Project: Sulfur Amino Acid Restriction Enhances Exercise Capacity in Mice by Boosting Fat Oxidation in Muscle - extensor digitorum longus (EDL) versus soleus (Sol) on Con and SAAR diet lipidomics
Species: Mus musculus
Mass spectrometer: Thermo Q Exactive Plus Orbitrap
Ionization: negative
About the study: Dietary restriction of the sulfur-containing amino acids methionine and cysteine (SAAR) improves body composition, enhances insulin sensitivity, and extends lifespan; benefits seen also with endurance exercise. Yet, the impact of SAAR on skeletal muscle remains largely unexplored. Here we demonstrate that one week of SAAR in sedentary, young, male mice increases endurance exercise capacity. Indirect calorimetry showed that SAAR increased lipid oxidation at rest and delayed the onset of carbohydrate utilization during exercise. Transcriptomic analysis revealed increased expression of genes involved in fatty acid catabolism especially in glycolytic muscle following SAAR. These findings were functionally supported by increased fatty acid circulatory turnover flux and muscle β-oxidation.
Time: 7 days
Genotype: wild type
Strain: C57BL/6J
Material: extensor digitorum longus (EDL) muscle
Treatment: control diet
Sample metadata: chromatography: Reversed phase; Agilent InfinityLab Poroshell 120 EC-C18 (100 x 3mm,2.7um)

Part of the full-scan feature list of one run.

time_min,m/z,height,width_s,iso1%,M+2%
13.97,245.103,1.5e5,7,-,-
13.97,754.272,1.4e5,10,-,-
13.97,503.410,1.4e5,7,-,-
13.97,613.428,1.4e5,10,-,-
13.97,665.643,1.4e5,10,-,-
13.97,273.098,1.3e5,10,-,-
13.97,493.462,1.2e5,18,-,-
13.97,231.087,1.2e5,11,-,-
13.97,259.119,1.2e5,12,-,-
14.00,699.621,9.6e5,8,47,40
14.00,766.541,9.1e5,14,53,-
14.00,813.596,8.7e5,25,42,-
14.00,745.530,6.2e5,6,-,-
14.00,722.586,5.7e5,37,-,-
14.00,777.528,5.7e5,11,44,-
14.00,577.556,5.6e5,11,42,-
14.00,797.604,4.6e5,29,68,-
14.00,848.542,3.9e5,8,-,-
14.00,997.866,3.7e5,10,68,43
14.00,718.613,3.6e5,7,-,-
14.00,597.327,3.5e5,10,47,-
14.00,705.643,2.7e5,19,59,-
14.00,223.028,2.6e5,7,-,-
14.00,793.628,2.5e5,10,-,-
14.00,716.301,2.4e5,7,-,-
14.00,593.588,2.4e5,15,-,-
14.00,832.547,1.9e5,7,-,-
14.00,353.200,1.8e5,6,-,-
14.02,533.421,5.8e5,11,32,-
14.02,765.612,2.2e5,19,-,-
14.02,756.554,2.1e5,7,-,-
14.04,748.617,7.5e5,25,51,-
14.04,709.430,5.0e5,11,49,-
14.04,949.602,3.0e5,12,-,-
14.04,872.625,2.6e5,12,-,-
14.04,825.635,2.2e5,15,-,-
14.04,938.383,2.1e5,8,-,-
14.04,868.411,1.7e5,6,-,-
14.04,717.570,1.4e5,15,-,-
14.06,766.517,1.0e6,12,-,-
